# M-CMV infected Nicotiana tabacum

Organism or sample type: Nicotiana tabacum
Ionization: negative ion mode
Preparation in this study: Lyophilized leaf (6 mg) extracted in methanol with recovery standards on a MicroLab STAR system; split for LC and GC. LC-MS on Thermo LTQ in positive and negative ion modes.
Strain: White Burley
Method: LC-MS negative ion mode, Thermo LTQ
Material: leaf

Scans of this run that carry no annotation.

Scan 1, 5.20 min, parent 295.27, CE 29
170.99 61
171.99 4
179.17 5
185.11 4
185.97 3
195.11 7
251.27 4
277.22 100
278.22 10

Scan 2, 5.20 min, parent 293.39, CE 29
124.95 6
140.96 3
149.01 7
185.05 100
186.02 9
197.00 34
198.13 4
209.01 7
221.20 8
236.03 19
249.21 11
275.04 22
276.23 4

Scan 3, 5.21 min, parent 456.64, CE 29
242.12 15
269.01 18
295.23 11
297.27 17
311.44 14
313.41 47
326.24 10
330.96 20
352.02 16
369.31 12
392.97 13
393.61 34
395.28 100
411.48 45
412.50 25
413.39 32
417.12 15
421.32 12
427.12 13
437.43 66
438.23 41
439.42 27

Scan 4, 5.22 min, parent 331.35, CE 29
313.25 100
314.24 24
331.27 25

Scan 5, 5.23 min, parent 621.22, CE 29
477.17 5
519.12 6
533.08 4
537.13 100
551.19 20
561.00 11
579.10 22

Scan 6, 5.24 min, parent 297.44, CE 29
168.94 40
170.10 5
182.99 4
198.93 3
251.17 4
252.18 4
279.23 100
280.26 22
295.23 5

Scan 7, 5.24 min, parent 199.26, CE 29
181.02 2
182.97 1
199.03 100

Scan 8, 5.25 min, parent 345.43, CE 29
313.33 100
314.27 23
331.28 28
332.27 8

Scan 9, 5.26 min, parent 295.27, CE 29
124.94 13
136.90 6
138.99 13
141.05 10
150.89 18
155.00 49
155.97 4
185.05 10
197.14 3
235.12 7
251.20 100
252.30 17
259.16 6
277.11 38
278.21 9

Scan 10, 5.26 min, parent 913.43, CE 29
255.29 6
277.20 30
287.10 7
304.94 5
361.12 5
379.09 100
397.08 61
415.13 7
634.59 9
635.25 83
653.29 33
657.20 88
675.21 34

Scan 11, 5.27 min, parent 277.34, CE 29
233.13 100
234.19 16

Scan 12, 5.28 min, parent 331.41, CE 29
313.24 100
314.23 24
331.26 25

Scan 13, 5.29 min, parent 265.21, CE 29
96.71 100

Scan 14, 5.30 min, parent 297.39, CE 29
156.99 22
157.97 2
169.95 2
182.88 52
183.94 9
197.92 5
212.03 2
233.22 2
252.25 4
253.18 4
278.55 5
279.24 21
280.28 4
297.06 100

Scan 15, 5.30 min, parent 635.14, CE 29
467.16 4
533.01 4
551.04 100
575.03 4
593.28 9

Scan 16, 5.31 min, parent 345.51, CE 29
313.35 100
314.37 22
331.34 27
332.40 7

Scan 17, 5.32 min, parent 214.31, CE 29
195.19 2
214.09 100

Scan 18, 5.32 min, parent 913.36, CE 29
255.26 4
277.29 27
287.12 6
300.87 4
305.14 5
361.30 4
379.21 100
397.28 57
415.30 5
543.30 5
565.38 4
635.26 97
653.38 31
657.23 100
675.35 34

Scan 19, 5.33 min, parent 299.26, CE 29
155.06 7
156.09 8
157.05 6
171.04 46
172.00 49
173.00 4
253.35 23
254.28 13
255.15 4
262.16 3
280.26 100
281.24 41
282.30 9
283.55 4
296.33 8
297.36 7
299.42 5

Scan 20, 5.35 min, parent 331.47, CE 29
313.37 100
314.37 22
331.29 24

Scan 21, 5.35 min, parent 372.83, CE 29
311.27 68
329.38 5
341.22 100
354.29 6
355.26 13
359.36 17

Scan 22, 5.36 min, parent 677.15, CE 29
509.00 8
533.04 7
593.04 100
617.08 4
635.07 9

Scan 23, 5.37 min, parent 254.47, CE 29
226.11 1
233.16 1
234.36 14
235.35 2
254.23 100

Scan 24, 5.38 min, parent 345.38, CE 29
313.34 100
314.29 22
331.27 27
332.39 7

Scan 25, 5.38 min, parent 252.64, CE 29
207.26 6
232.46 16
233.41 74
234.20 4
252.56 100

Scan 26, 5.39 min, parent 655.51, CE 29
186.98 3
247.04 7
255.10 8
261.16 6
399.31 3
417.28 100
418.41 18
485.39 24
486.47 6
499.27 26
500.32 7

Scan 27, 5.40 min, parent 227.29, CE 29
198.15 1
208.17 2
209.16 3
227.17 100

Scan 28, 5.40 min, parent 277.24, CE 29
179.04 6
233.20 100
234.31 14
257.23 4
259.06 35
260.16 6
275.06 28

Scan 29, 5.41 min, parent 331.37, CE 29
313.23 100
314.27 24
331.33 26

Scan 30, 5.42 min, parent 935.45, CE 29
277.24 22
379.09 47
397.19 27
415.30 3
565.35 3
657.15 100
675.32 30

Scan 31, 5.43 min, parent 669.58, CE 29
243.08 14
255.25 18
256.35 3
261.07 14
283.08 4
413.29 7
431.31 74
432.33 14
499.40 100
500.41 25

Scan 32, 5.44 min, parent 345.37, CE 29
313.28 100
314.23 22
331.21 27
332.29 7

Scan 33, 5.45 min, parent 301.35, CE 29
168.90 35
213.15 100
214.26 19
216.83 5
254.21 23
255.15 8
256.00 5
257.11 24
258.16 10
259.10 4
269.09 14
271.90 4
273.19 19
281.31 6
282.27 9
283.15 7
284.10 7
286.17 11
286.99 4
301.24 15

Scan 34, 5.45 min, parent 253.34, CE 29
160.94 4
178.98 5
208.45 3
234.18 14
235.08 100
236.03 24
253.14 39

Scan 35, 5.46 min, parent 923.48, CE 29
468.26 13
483.27 22
484.20 6
541.31 34
597.38 8
613.60 7
614.44 13
615.36 4
891.49 16
893.67 100
894.65 40

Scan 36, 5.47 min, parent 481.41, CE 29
245.10 21
253.15 6
409.36 100
410.32 12
425.28 3

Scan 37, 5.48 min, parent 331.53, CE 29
313.36 100
314.35 21
331.35 26

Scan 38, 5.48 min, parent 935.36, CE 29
277.28 21
379.12 42
397.19 26
415.26 4
657.19 100
675.25 29

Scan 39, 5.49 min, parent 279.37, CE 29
234.25 4
243.05 5
259.23 3
261.15 100
262.08 18
276.18 7

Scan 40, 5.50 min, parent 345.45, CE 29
313.29 100
314.26 24
331.26 28
332.40 8

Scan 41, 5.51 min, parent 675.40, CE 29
234.89 6
277.14 3
286.99 3
304.94 6
397.15 100
415.27 28

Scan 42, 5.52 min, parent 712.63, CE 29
271.34 10
532.58 100
533.64 22
550.57 53
551.61 12

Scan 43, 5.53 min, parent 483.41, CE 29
152.92 7
226.96 8
255.22 100
256.31 15
391.26 5

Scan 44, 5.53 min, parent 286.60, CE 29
136.94 12
138.99 6
149.03 57
150.98 12
175.09 7
177.03 7
191.08 7
205.06 8
217.03 24
218.98 6
239.07 100
240.31 6
243.26 7
245.26 22
256.09 6
265.64 22
266.48 31
267.46 26
268.90 29
269.50 14
271.16 30
286.39 78

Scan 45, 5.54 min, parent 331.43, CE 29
313.27 100
314.23 24
331.24 26

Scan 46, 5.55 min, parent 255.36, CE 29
237.30 11
255.16 100

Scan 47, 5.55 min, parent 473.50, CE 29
205.18 12
206.11 3
267.04 4
268.18 1
416.42 1
443.23 2
444.40 1
457.34 13
458.37 14
459.35 4
473.34 100

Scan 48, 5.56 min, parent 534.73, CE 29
221.16 12
255.25 45
256.09 22
275.09 13
280.19 14
297.22 18
306.05 18
307.13 17
402.55 36
403.39 100
459.39 12
461.43 26
473.22 13
476.02 14
477.26 12
489.42 39
490.53 19
491.53 15
503.24 14
515.39 18
516.38 24
517.33 26

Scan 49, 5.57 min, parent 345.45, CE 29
313.23 100
314.25 25
331.31 27
332.25 8

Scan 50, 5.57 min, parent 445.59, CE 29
191.03 12
295.42 6
313.32 100
314.33 20
331.36 18
332.28 4
415.45 39
416.42 12
427.32 14
428.37 6

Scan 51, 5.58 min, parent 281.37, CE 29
263.34 99
264.23 8
281.15 100

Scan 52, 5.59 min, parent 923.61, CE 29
468.28 13
469.42 4
482.39 5
483.39 23
484.33 6
526.32 6
541.19 51
555.30 8
597.29 6
598.32 4
613.56 9
614.40 12
615.25 5
891.02 4
891.67 14
893.60 100
894.63 55

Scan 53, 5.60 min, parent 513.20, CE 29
253.04 8
277.20 100

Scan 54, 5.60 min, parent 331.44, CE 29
313.28 100
314.28 21
331.21 25

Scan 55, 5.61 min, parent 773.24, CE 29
277.19 100
513.14 8
641.69 25

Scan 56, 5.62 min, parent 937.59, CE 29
497.20 3
555.36 30
628.29 5
905.59 5
907.62 100
908.60 28

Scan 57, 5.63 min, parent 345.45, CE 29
313.29 100
314.25 22
331.28 28
332.26 7

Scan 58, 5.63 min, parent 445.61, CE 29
191.02 12
295.31 5
313.24 100
314.33 21
331.31 18
332.34 5
415.38 37
416.41 12
427.33 15
428.36 6

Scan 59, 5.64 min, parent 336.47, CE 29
96.64 9
148.12 4
202.97 5
235.26 4
249.23 8
265.14 6
273.30 5
292.25 8
304.32 25
305.32 4
307.24 3
308.61 7
309.48 6
315.35 58
317.23 100
318.29 31
319.32 35
320.34 11
321.26 11
323.37 7
336.11 3

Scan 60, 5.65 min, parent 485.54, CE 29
173.00 11
228.98 42
247.09 68
248.11 6
255.27 100
256.34 11

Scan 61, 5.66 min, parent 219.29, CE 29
132.89 28
133.95 14
135.03 2
146.94 6
148.02 15
148.94 2
161.98 5
162.91 2
175.87 3
176.98 1
189.04 1
190.09 2
203.17 1
204.19 2
205.11 1
219.12 100

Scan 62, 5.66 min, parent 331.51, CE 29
313.33 100
314.27 23
331.29 25

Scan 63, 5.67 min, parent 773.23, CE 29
277.24 100
513.11 10
